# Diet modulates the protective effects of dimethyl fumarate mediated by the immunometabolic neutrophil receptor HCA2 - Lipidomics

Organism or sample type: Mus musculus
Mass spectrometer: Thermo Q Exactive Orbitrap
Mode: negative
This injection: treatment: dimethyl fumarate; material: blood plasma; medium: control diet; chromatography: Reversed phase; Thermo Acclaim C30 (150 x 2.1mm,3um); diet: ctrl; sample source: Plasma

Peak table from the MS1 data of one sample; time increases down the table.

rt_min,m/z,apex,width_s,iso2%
6.97,991.485,1.3e5,12,-
6.97,1059.471,1.0e5,12,-
6.97,1127.456,8.7e4,10,-
6.97,1026.490,6.5e4,9,-
6.97,959.508,5.3e4,7,-
6.97,446.376,4.4e4,9,-
6.99,855.505,5.0e5,11,-
6.99,1096.494,3.1e5,13,-
6.99,1516.837,3.1e5,13,45
6.99,900.526,2.4e5,9,-
6.99,968.513,2.2e5,12,-
6.99,1164.482,2.1e5,9,-
6.99,1232.467,1.4e5,7,-
6.99,1473.830,1.0e5,9,-
6.99,1289.757,1.0e5,11,-
6.99,977.508,5.8e4,7,-
6.99,1195.445,5.8e4,12,-
6.99,868.571,5.3e4,20,-
6.99,866.555,4.5e4,13,-
7.03,892.532,7.8e5,13,12
7.03,832.539,6.9e5,12,-
7.03,960.519,6.3e5,12,14
7.03,1028.507,4.2e5,12,20
7.03,806.497,2.1e5,13,-
7.03,890.518,9.2e4,12,-
7.03,841.536,5.0e4,13,-
7.05,1506.753,6.7e5,13,32
7.05,915.599,5.0e5,10,25
7.05,738.508,4.1e5,13,-
7.05,969.609,2.9e5,8,-
7.05,1574.740,2.6e5,13,-
7.05,1191.769,2.6e5,13,35
7.05,652.456,2.5e5,11,-
7.05,1102.524,1.8e5,15,-
7.05,925.505,1.7e5,15,-
7.05,1189.755,1.5e5,10,-
7.05,1120.494,1.5e5,25,-
7.05,1170.509,1.5e5,15,-
7.05,718.547,1.1e5,10,-
7.05,993.492,9.7e4,13,-
7.05,1452.782,9.0e4,11,-
7.05,1113.479,7.3e4,8,-
7.05,873.548,5.8e4,20,-
7.05,1044.480,4.3e4,14,-
7.05,1523.741,4.1e4,10,-
7.05,294.179,3.8e4,24,-
7.09,966.547,6.5e5,13,18
7.09,1254.766,2.7e5,8,-
7.09,869.533,1.0e5,8,-
7.09,778.501,5.9e4,11,-
7.09,1305.690,5.4e4,16,-
7.09,557.457,4.7e4,31,-
7.09,787.560,3.9e4,18,-
7.13,749.544,6.3e5,11,9
7.13,788.523,5.7e5,12,-
7.13,916.532,4.5e5,18,-
7.13,1034.535,3.7e5,15,-
7.13,819.565,3.1e5,12,-
7.13,827.554,2.9e5,16,-
7.13,689.523,2.7e5,11,-
7.13,838.538,2.5e5,12,26
7.13,1221.460,2.0e5,16,-
7.13,832.506,1.4e5,13,-
7.13,842.555,1.3e5,18,-
7.13,1131.751,9.9e4,9,-
7.13,1526.096,9.1e4,9,-
7.13,600.466,6.9e4,15,-
7.13,885.518,5.6e4,11,-
7.15,1017.500,6.5e5,13,-
7.15,1153.475,3.0e5,13,-
7.15,984.520,2.8e5,22,-
7.15,1446.100,2.3e5,8,28
7.15,1514.088,2.0e5,6,68
7.15,1651.063,1.3e5,10,-
7.15,735.521,1.3e5,13,-
7.15,762.540,1.3e5,18,-
7.15,843.502,1.3e5,9,-
7.15,1354.781,1.2e5,9,-
7.15,789.576,1.2e5,11,-
7.15,759.566,1.1e5,14,-
7.15,1617.080,9.2e4,8,-
7.15,1167.492,8.3e4,12,-
7.15,963.528,8.0e4,13,-
7.15,1075.458,7.4e4,12,-
7.15,712.536,6.8e4,11,-
7.15,940.487,5.7e4,12,-
7.20,1085.486,3.8e5,14,-
7.20,844.512,2.7e5,13,-
7.20,1052.507,1.9e5,22,30
7.20,1582.075,1.5e5,8,56
7.20,1188.481,1.4e5,17,-
7.20,1099.501,1.3e5,8,-
7.20,895.540,1.3e5,15,-
7.20,1007.471,1.1e5,12,-
7.20,1031.513,1.0e5,13,-
7.20,1786.040,9.5e4,8,-
7.20,1121.497,7.2e4,23,-
7.20,966.501,7.0e4,13,-
7.20,1235.478,6.7e4,12,-
7.20,1001.636,6.3e4,8,-
7.23,1472.825,6.2e5,10,-
7.23,1542.814,2.4e5,9,-
7.23,794.498,1.4e5,10,-
7.23,1236.688,1.2e5,8,-
7.23,645.510,1.1e5,13,-
7.23,1541.817,1.1e5,8,-
7.23,1289.448,9.9e4,13,-
7.23,1303.673,9.5e4,9,-
7.23,924.575,8.7e4,10,-
7.23,1610.805,7.6e4,9,-
7.23,1357.434,6.7e4,26,-
7.23,1256.466,6.1e4,8,-
7.23,1324.457,4.2e4,12,-
7.23,749.516,4.0e4,25,-
7.27,1151.705,5.1e5,11,24
7.27,678.471,6.2e4,9,-
7.30,736.493,2.2e5,11,-
7.30,1127.706,1.6e5,9,29
7.30,1081.700,1.5e5,9,-
7.30,1219.692,9.9e4,9,-
7.30,588.898,7.9e4,25,-
7.30,1464.789,6.7e4,13,-
7.30,804.479,5.3e4,9,-
7.33,630.477,2.5e5,11,-
7.33,1396.795,1.9e5,13,27
7.33,812.545,1.5e5,17,-
7.33,866.517,1.2e5,14,-
7.33,1287.743,1.2e5,11,-
7.33,520.910,9.0e4,28,-
7.33,1207.767,6.1e4,7,-
7.33,1289.749,5.1e4,9,-
7.35,810.507,2.9e5,10,13
7.35,819.515,1.3e5,25,-
7.35,873.671,1.2e5,19,-
7.35,1027.524,1.0e5,13,-
7.35,934.506,8.4e4,16,-
7.35,915.587,5.6e4,9,-
7.35,792.537,5.2e4,9,-
7.38,760.492,4.0e5,13,-
7.38,1282.483,2.2e5,18,21
7.38,1350.473,1.5e5,15,-
7.38,959.537,8.7e4,15,-
7.38,1003.650,8.4e4,9,-
7.38,1204.467,7.8e4,18,60
7.38,1163.497,7.5e4,15,-
7.38,1092.538,7.4e4,16,-
7.38,1190.760,7.0e4,7,-
7.38,1258.525,6.8e4,12,-
7.38,1299.475,6.2e4,13,-
7.38,791.534,6.0e4,19,-
7.38,1138.477,5.8e4,15,-
7.38,847.653,5.8e4,13,-
7.38,316.947,5.4e4,35,-
7.38,1848.055,5.2e4,21,-
7.38,1309.530,4.9e4,12,-
7.38,958.526,4.9e4,11,-
7.38,656.885,4.7e4,21,-
7.38,1088.474,4.6e4,13,-
7.38,986.576,4.4e4,10,-
7.38,964.453,3.9e4,9,-
7.42,1146.510,5.9e5,13,20
7.42,818.555,4.5e5,15,-
7.42,1214.497,3.9e5,15,21
7.42,1840.094,1.6e5,9,44
7.42,864.533,1.6e5,13,-
7.42,1772.110,1.5e5,10,-
7.42,888.576,1.4e5,13,-
7.42,720.443,1.3e5,16,-
7.42,1000.507,1.3e5,13,-
7.42,1858.068,1.2e5,10,-
7.42,918.588,1.2e5,13,-
7.42,778.514,1.1e5,10,-
7.42,1136.479,1.1e5,13,-
7.42,1704.123,1.1e5,10,-
7.42,1722.092,1.1e5,10,-
7.42,1908.077,1.1e5,10,-
7.42,891.551,1.1e5,16,-
7.42,1418.458,1.0e5,15,-
7.42,1095.511,9.9e4,13,-
7.42,1024.552,8.9e4,13,-
7.42,1300.461,8.7e4,18,-
7.42,656.454,8.6e4,14,-
7.42,956.565,8.5e4,13,-
7.42,1927.057,8.5e4,13,-
7.42,1160.525,8.4e4,15,-
7.42,1712.087,7.3e4,15,-
7.42,1231.485,7.3e4,13,-
7.42,1228.512,7.0e4,13,-
7.42,1486.444,6.9e4,19,-
7.42,1296.500,6.8e4,15,-
7.42,1122.550,6.3e4,11,-
7.42,886.542,6.3e4,13,-
7.42,924.406,6.2e4,12,-
7.42,856.419,6.2e4,13,-
7.42,1272.456,5.9e4,15,-
7.42,1780.067,5.9e4,18,-
7.42,1054.563,5.8e4,13,-
7.42,1643.098,5.3e4,10,-
7.42,1026.507,5.0e4,14,-
7.42,1340.441,4.8e4,11,-
